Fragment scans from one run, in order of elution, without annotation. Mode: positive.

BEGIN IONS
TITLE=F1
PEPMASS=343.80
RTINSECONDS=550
75.0256 100
76.0283 6
77.0216 3
88.0565 3
117.0716 18
117.0807 4
118.0749 3
230.2078 3
242.2321 10
243.2320 3
284.2050 3
286.2178 71
287.2209 12
287.2305 13
288.2115 3
288.2306 3
328.2608 3
END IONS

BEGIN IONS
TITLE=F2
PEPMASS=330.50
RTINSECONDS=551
75.0243 100
76.0245 4
117.0730 14
242.2322 3
286.2180 14
287.2259 4
328.2661 4
END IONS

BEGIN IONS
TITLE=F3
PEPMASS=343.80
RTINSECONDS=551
75.0243 84
76.0233 5
76.0257 5
117.0715 23
117.0791 6
230.2015 4
230.2100 6
242.2256 13
242.2322 13
284.2098 4
286.2180 100
286.2418 5
287.1924 3
287.2068 5
287.2211 25
287.2402 5
288.2164 7
288.2212 7
288.2260 5
328.2661 5
328.2738 3
328.2789 3
END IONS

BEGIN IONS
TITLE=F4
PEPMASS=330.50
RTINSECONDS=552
75.0243 100
76.0246 6
77.0203 3
117.0731 19
118.0734 2
242.2257 5
286.2228 22
287.2212 6
328.2663 7
END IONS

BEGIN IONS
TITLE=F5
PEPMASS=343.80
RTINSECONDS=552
75.0243 100
76.0234 6
77.0216 3
88.0552 2
117.0716 32
118.0320 2
118.0749 3
119.0717 2
230.2144 5
240.2321 3
242.2301 12
284.1957 2
284.2052 3
286.1751 2
286.1966 3
286.2205 88
286.2419 9
287.2212 20
288.2189 7
328.2688 4
END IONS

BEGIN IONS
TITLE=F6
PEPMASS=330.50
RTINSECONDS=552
75.0244 100
76.0235 3
117.0717 12
242.2279 3
286.2204 13
287.2188 4
328.2636 4
END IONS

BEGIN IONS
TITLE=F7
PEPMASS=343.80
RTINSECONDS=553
75.0244 100
76.0247 5
77.0241 3
88.0566 2
117.0717 23
118.0719 3
119.0687 2
230.2187 3
240.2278 3
242.2323 7
286.2180 62
287.2212 14
288.2213 4
328.2739 3
END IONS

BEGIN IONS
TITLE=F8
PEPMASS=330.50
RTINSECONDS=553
75.0243 100
76.0258 5
77.0216 3
117.0701 15
242.2304 3
286.2184 19
287.2168 4
328.2667 5
END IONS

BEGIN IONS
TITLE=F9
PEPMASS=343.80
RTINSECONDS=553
71.0848 2
75.0243 100
76.0258 6
77.0216 3
88.0579 2
117.0716 22
117.0793 8
118.0704 4
230.2125 6
240.2302 3
242.2304 11
242.2457 3
243.2346 3
284.2008 3
286.2208 78
286.2470 4
287.1976 2
287.2191 22
288.2121 4
288.2264 5
328.2718 5
329.2743 2
END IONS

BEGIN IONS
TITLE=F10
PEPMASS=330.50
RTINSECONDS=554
75.0244 100
76.0246 6
77.0204 4
117.0701 16
118.0703 2
242.2301 5
286.2204 24
287.2188 6
328.2611 6
END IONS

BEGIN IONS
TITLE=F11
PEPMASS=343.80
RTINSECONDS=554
71.0872 3
74.0417 2
75.0244 100
76.0271 11
77.0216 5
117.0640 4
117.0716 31
118.0320 2
118.0703 4
133.1024 3
230.2101 7
240.2278 3
242.2279 14
284.2028 3
286.2228 95
286.2467 3
287.2236 27
287.2403 5
288.2189 7
328.2713 5
END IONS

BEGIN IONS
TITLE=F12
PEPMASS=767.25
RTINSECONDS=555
283.0483 31
285.0476 36
287.0515 21
328.2662 31
336.0553 50
338.0467 100
340.0491 87
342.0392 30
389.0609 19
391.0583 37
393.0440 46
395.0515 23
444.0598 52
446.0505 46
448.0606 31
497.0486 33
497.0612 23
499.0632 28
501.0504 27
END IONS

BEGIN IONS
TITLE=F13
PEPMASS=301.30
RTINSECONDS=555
75.0243 100
76.0257 10
81.0680 10
91.0517 36
91.0544 38
119.0824 10
133.0990 11
212.2303 22
212.2365 18
212.2406 21
212.2447 13
242.2213 11
242.2257 10
242.2301 14
286.2109 62
286.2180 80
286.2228 89
286.2300 60
287.2188 18
287.2260 21
287.2307 21
287.2355 11
END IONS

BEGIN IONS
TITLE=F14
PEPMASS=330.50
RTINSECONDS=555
75.0243 100
76.0270 6
77.0202 4
117.0715 19
118.0733 3
242.2257 5
286.2205 21
287.2236 5
328.2637 6
END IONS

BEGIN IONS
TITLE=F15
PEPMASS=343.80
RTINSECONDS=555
71.0847 2
75.0243 95
76.0245 8
76.0307 2
77.0202 3
88.0564 2
117.0715 30
118.0273 3
118.0733 2
217.1179 2
230.2058 6
240.2386 3
242.2279 13
243.2256 4
284.2076 4
286.2205 100
286.2491 2
287.2212 27
288.2189 7
328.2637 4
END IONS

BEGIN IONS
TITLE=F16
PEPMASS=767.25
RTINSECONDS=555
285.0452 33
287.0491 25
328.2688 30
336.0580 48
338.0519 100
340.0466 94
342.0471 35
389.0582 37
391.0528 43
393.0553 44
395.0517 25
442.0619 22
444.0600 52
446.0597 55
448.0579 42
497.0677 30
499.0540 36
501.0601 34
END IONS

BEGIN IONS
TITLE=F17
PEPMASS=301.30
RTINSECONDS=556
75.0254 100
76.0269 10
91.0529 31
91.0569 24
91.0610 9
117.0729 9
212.2280 9
212.2363 19
212.2424 13
212.2465 9
242.2254 16
242.2298 20
242.2364 10
242.2407 9
242.2429 9
258.1940 9
286.2201 90
287.2113 9
287.2184 14
287.2256 23
287.2304 14
288.2113 10
END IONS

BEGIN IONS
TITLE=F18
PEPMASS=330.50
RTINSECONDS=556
75.0242 100
76.0256 4
77.0214 2
117.0714 13
242.2298 3
286.2201 13
287.2256 3
328.2658 5
END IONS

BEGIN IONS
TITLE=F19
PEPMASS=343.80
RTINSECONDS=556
71.0846 2
74.0390 2
75.0254 100
76.0269 7
77.0226 4
88.0590 3
117.0729 17
118.0302 2
118.0747 2
230.2055 3
242.2276 14
284.1953 2
284.2072 3
286.2177 69
286.2392 10
287.2208 16
287.2423 4
288.2137 4
328.2582 3
328.2786 2
END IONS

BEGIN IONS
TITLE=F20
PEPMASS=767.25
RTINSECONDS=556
283.0480 27
285.0472 21
328.2607 29
336.0524 48
338.0489 100
340.0436 93
342.0415 27
389.0633 17
391.0523 35
393.0436 40
395.0428 19
444.0565 32
446.0472 38
448.0454 31
497.0640 22
499.0660 20
END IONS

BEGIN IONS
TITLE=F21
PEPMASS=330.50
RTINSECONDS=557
75.0240 100
76.0267 5
77.0212 2
117.0727 12
242.2318 3
286.2199 16
287.2231 4
328.2657 4
END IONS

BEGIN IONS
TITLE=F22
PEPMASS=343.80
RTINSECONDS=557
74.0401 2
75.0252 100
76.0255 7
77.0212 4
117.0727 22
118.0331 3
118.0684 3
118.0776 3
119.0852 2
230.2054 5
242.2252 12
242.2472 3
243.2383 3
284.1975 3
286.2223 84
286.2486 3
287.2278 18
288.2184 4
328.2657 4
329.2785 2
END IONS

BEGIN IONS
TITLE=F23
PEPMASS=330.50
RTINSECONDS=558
75.0241 100
76.0244 5
77.0201 3
117.0713 16
242.2296 4
286.2199 18
287.2230 5
328.2631 6
END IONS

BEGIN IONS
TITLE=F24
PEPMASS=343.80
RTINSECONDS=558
71.0870 2
74.0402 2
75.0253 90
76.0268 10
77.0201 4
88.0576 3
117.0728 21
230.2075 6
242.2274 13
243.2273 3
284.2070 3
286.2175 100
287.1991 2
287.2206 27
287.2374 5
288.2183 7
328.2682 6
329.2631 2
END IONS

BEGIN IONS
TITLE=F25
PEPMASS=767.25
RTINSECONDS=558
285.0470 49
328.2631 26
336.0496 51
338.0513 100
340.0486 86
342.0465 29
346.2803 21
389.0602 27
391.0548 52
393.0545 47
395.0397 25
444.0562 48
446.0499 49
448.0451 42
497.0542 28
499.0626 42
501.0465 36
END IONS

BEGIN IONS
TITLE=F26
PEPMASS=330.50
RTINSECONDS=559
75.0244 100
76.0259 5
117.0731 13
242.2320 3
286.2201 18
287.2184 6
328.2658 5
END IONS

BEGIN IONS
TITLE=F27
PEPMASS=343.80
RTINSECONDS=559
71.0848 2
75.0256 100
76.0246 6
77.0216 3
88.0592 2
117.0716 27
118.0718 2
230.2056 5
242.2276 11
243.2319 2
284.2048 2
286.2201 84
287.2232 19
288.2185 6
328.2658 4
328.2811 3
END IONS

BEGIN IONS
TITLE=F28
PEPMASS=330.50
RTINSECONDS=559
75.0242 100
76.0257 5
77.0214 3
117.0714 17
118.0716 2
242.2254 3
242.2342 3
286.2202 18
286.2368 2
287.2233 7
328.2634 5
END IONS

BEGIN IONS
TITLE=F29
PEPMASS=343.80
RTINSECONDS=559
75.0242 100
76.0257 5
77.0202 6
117.0699 21
118.0747 3
230.2120 6
242.2276 10
243.2407 2
284.1978 2
284.2072 3
286.2202 84
287.2185 19
288.2186 7
328.2659 3
END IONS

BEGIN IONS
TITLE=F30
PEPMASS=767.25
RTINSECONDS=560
283.0504 26
285.0520 39
287.0392 28
328.2634 32
336.0524 60
338.0542 100
340.0488 88
342.0468 36
389.0578 23
391.0524 58
393.0521 58
395.0457 25
444.0565 66
446.0622 61
448.0454 47
497.0703 32
499.0504 38
501.0501 32
END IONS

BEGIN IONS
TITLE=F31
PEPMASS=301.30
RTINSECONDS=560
75.0256 86
76.0283 13
91.0531 13
117.0762 11
149.0210 9
165.0494 11
168.0072 20
242.2255 21
258.0445 13
286.0508 61
286.2154 100
286.2369 35
287.0441 15
287.2185 29
288.2210 9
END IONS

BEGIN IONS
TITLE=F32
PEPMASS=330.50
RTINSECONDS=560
75.0244 100
76.0246 4
117.0716 13
242.2277 3
286.2202 13
287.2233 3
328.2633 4
END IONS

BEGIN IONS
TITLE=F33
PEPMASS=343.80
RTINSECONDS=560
75.0244 73
76.0259 4
77.0216 3
117.0716 22
118.0274 2
118.0749 3
230.2142 6
240.2319 6
242.2299 15
243.2276 3
284.1954 2
286.2202 100
287.2233 18
288.2138 6
288.2306 2
328.2633 4
END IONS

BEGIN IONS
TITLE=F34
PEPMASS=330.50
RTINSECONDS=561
75.0258 100
76.0260 5
77.0205 3
117.0718 17
242.2280 5
286.2205 27
287.2189 8
328.2637 7
END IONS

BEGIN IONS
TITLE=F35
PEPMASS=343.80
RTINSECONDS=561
71.0838 3
75.0258 90
76.0273 7
77.0193 3
117.0733 27
118.0766 3
230.2081 5
240.2322 26
241.2280 3
241.2346 4
241.2411 5
242.2346 12
243.2301 4
284.2029 3
286.2205 100
286.2396 13
287.2260 23
288.2190 6
328.2688 5
END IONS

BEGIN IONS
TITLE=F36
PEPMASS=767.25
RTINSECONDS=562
285.0476 30
287.0444 24
328.2611 36
336.0554 52
338.0441 100
340.0440 73
342.0445 35
346.2757 27
391.0527 42
393.0524 38
395.0319 26
395.0487 29
444.0657 43
446.0565 50
448.0547 33
497.0517 23
499.0569 29
501.0503 24
END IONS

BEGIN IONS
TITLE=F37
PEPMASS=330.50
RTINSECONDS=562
75.0243 100
76.0233 4
77.0203 3
117.0715 15
242.2278 4
286.2203 18
287.2186 7
328.2661 6
END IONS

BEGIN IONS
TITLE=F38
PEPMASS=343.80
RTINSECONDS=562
71.0824 4
75.0243 95
76.0245 6
77.0190 3
88.0551 3
117.0715 21
118.0304 2
118.0748 2
183.1750 3
230.2121 6
240.2320 48
241.2387 9
242.2299 16
243.2254 2
284.2074 2
286.1988 4
286.2203 100
287.2234 21
288.2235 6
328.2686 5
END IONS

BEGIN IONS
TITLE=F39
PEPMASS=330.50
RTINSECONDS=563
75.0244 100
76.0246 5
77.0228 2
117.0716 13
242.2323 3
286.2181 14
287.2213 3
328.2714 4
END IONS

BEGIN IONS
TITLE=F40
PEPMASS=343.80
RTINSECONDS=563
71.0837 3
75.0256 100
76.0246 8
77.0216 4
95.0848 3
117.0716 28
118.0703 3
118.0749 5
183.1714 4
226.1788 3
230.2059 4
230.2145 5
240.2322 66
241.2345 10
242.2323 11
243.2366 3
284.2029 4
286.2181 94
286.2468 3
287.2236 18
288.2213 7
328.2637 6
END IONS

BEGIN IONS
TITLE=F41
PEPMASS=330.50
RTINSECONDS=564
75.0244 100
76.0259 5
77.0216 3
117.0717 16
118.0735 2
242.2259 4
242.2346 4
286.2159 18
287.2214 5
328.2690 5
END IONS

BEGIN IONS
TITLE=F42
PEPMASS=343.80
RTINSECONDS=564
71.0861 2
75.0244 100
76.0259 7
77.0204 3
95.0862 2
117.0640 3
117.0717 25
118.0750 4
135.0788 2
183.1752 3
230.2081 5
240.2301 35
241.2346 8
242.2281 12
243.2301 3
284.2030 3
286.2182 84
287.2238 18
288.2143 5
288.2238 5
328.2639 4
END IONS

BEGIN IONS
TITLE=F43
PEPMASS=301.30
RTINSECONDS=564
75.0194 11
75.0231 54
75.0268 37
76.0233 5
119.0825 6
133.0992 7
137.1341 6
145.1007 6
242.2217 9
242.2305 24
286.1947 6
286.1995 9
286.2209 100
287.2073 8
287.2169 16
287.2217 23
287.2312 17
287.2408 8
288.2314 7
289.1732 7
289.1756 7
289.1876 8
END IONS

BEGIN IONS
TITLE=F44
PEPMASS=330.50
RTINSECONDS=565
75.0243 100
76.0258 3
117.0716 12
242.2305 2
286.2209 12
287.2217 3
328.2668 4
END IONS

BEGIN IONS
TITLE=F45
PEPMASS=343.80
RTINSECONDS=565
71.0860 2
75.0243 100
76.0246 5
77.0215 3
117.0716 22
118.0750 3
230.2062 5
240.2303 17
241.2348 3
242.2283 10
284.2080 3
286.2186 78
287.2241 17
288.2170 5
328.2617 5
328.2745 4
END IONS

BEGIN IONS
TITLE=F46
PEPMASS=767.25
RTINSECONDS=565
285.0433 39
287.0400 26
328.2643 44
336.0586 53
338.0474 98
340.0446 100
342.0399 31
346.2843 23
389.0589 29
391.0535 47
393.0421 46
393.0560 52
395.0468 33
444.0519 51
446.0457 41
446.0546 49
448.0438 29
448.0587 27
497.0593 33
499.0519 31
501.0548 26
END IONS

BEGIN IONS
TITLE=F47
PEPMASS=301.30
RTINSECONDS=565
75.0246 76
76.0261 5
91.0521 5
137.1327 6
242.2238 12
242.2282 11
242.2348 12
242.2392 11
286.2184 100
286.2422 7
287.1976 5
287.2072 7
287.2119 11
287.2167 18
287.2215 22
287.2311 17
288.2168 5
288.2216 8
288.2288 7
289.1731 5
289.1755 5
289.1803 5
END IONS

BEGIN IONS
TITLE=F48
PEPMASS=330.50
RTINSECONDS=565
75.0246 100
76.0249 5
77.0206 2
117.0719 16
242.2282 4
286.2184 17
287.2239 3
328.2665 5
END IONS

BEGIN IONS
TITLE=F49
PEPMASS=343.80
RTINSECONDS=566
71.0851 2
75.0246 100
76.0249 8
77.0243 3
117.0719 32
118.0691 2
118.0768 4
230.2126 4
240.2346 12
241.2370 2
242.2282 10
243.2325 2
284.2103 3
286.2208 91
287.2048 5
287.2239 20
288.2168 7
328.2691 4
END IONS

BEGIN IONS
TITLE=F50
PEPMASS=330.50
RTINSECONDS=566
75.0244 100
76.0247 4
76.0271 3
77.0216 2
117.0716 12
242.2276 3
242.2364 2
286.2200 15
287.2160 3
287.2208 3
328.2682 4
END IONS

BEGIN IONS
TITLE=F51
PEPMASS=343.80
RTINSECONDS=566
71.0837 5
75.0256 100
75.0317 14
76.0259 6
77.0253 3
88.0579 5
117.0716 25
118.0335 3
118.0733 4
230.2120 9
240.2231 5
240.2318 8
242.2298 9
242.2386 7
243.2319 4
284.1976 4
284.2095 4
286.1890 5
286.2200 88
287.2208 19
288.2233 6
328.2657 4
END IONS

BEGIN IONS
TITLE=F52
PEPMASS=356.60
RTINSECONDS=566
75.0244 56
117.0700 18
180.1749 18
256.2056 25
269.0419 17
269.0511 18
283.0550 13
284.2024 18
285.0400 22
297.0421 32
300.0642 22
303.0329 17
303.0501 100
304.0503 20
328.0587 84
329.0635 18
331.0469 63
345.0609 77
346.0678 62
347.0735 15
END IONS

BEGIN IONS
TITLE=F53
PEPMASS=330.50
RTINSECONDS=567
75.0243 100
76.0258 5
77.0216 3
117.0715 17
242.2274 3
286.2198 18
287.2254 5
328.2655 6
END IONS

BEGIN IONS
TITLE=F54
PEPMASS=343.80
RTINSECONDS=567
71.0860 3
75.0256 100
76.0271 11
77.0228 4
117.0715 24
118.0273 2
118.0702 2
230.2097 7
240.2273 3
240.2404 3
242.2274 15
243.2339 3
284.2046 4
285.2090 2
286.2198 89
287.2158 21
287.2278 22
288.2159 5
288.2279 4
328.2630 5
END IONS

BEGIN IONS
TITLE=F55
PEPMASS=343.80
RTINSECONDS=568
75.0246 67
76.0261 5
77.0206 3
117.0734 21
118.0292 2
118.0721 2
230.2125 6
240.2258 3
242.2260 16
243.2346 4
284.2030 3
286.2183 100
287.2238 23
288.2143 6
328.2664 4
END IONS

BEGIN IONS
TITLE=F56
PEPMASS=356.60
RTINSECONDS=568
75.0258 46
117.0734 18
118.0322 13
180.1734 14
217.0475 14
256.2017 13
256.2084 23
269.0425 23
283.0699 13
285.0359 19
297.0380 29
300.0551 18
303.0508 96
304.0510 19
328.0569 77
329.0668 28
331.0503 49
345.0539 100
346.0686 90
347.0717 13
END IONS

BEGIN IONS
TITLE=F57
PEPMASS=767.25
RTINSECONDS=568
285.0478 35
328.2588 44
336.0529 51
338.0495 100
338.0703 24
340.0468 73
342.0343 28
342.0447 34
391.0473 41
393.0470 50
395.0462 37
442.0560 23
444.0601 47
446.0508 50
448.0430 40
497.0583 33
499.0540 33
501.0538 26
END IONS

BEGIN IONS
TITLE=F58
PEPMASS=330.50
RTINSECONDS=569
75.0241 100
76.0244 4
117.0713 11
242.2298 3
286.2178 15
287.2257 3
328.2660 4
END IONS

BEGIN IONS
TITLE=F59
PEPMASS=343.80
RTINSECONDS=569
71.0858 4
75.0241 100
76.0244 7
77.0201 3
88.0563 4
117.0713 33
118.0271 3
118.0716 3
226.1785 2
230.2120 6
240.2318 3
242.2254 14
243.2385 3
284.1978 5
284.2120 3
286.2178 97
286.2488 3
287.2257 21
288.2090 3
288.2186 8
328.2660 4
END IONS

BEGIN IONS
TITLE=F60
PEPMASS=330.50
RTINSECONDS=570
75.0245 100
76.0260 4
117.0718 13
242.2238 2
242.2282 3
242.2326 3
286.2184 16
287.2191 4
287.2263 4
328.2640 4
328.2692 4
END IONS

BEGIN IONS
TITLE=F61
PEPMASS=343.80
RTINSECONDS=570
75.0245 86
76.0272 5
77.0242 3
88.0594 2
117.0733 22
118.0736 3
230.2104 7
242.2260 14
243.2325 3
284.2007 3
286.2184 100
286.2422 2
287.2215 24
288.2240 6
328.2640 5
END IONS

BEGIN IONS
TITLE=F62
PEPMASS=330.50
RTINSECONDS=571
75.0245 100
76.0247 3
117.0732 11
242.2302 2
286.2205 13
287.2213 3
328.2663 3
END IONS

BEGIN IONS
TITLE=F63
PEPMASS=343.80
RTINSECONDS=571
71.0837 3
75.0245 100
76.0259 7
77.0229 3
88.0580 2
117.0625 4
117.0732 24
118.0735 3
230.2124 6
242.2148 3
242.2302 14
243.2323 3
284.2076 4
286.2229 100
287.2069 4
287.2237 27
288.2190 8
328.2663 5
END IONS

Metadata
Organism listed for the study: Water
Preparation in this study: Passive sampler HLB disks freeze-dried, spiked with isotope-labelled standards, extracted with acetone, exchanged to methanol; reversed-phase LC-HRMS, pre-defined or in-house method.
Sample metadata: method: in-house method, reversed-phase LC-HRMS; material: river water passive sampler extract
MassIVE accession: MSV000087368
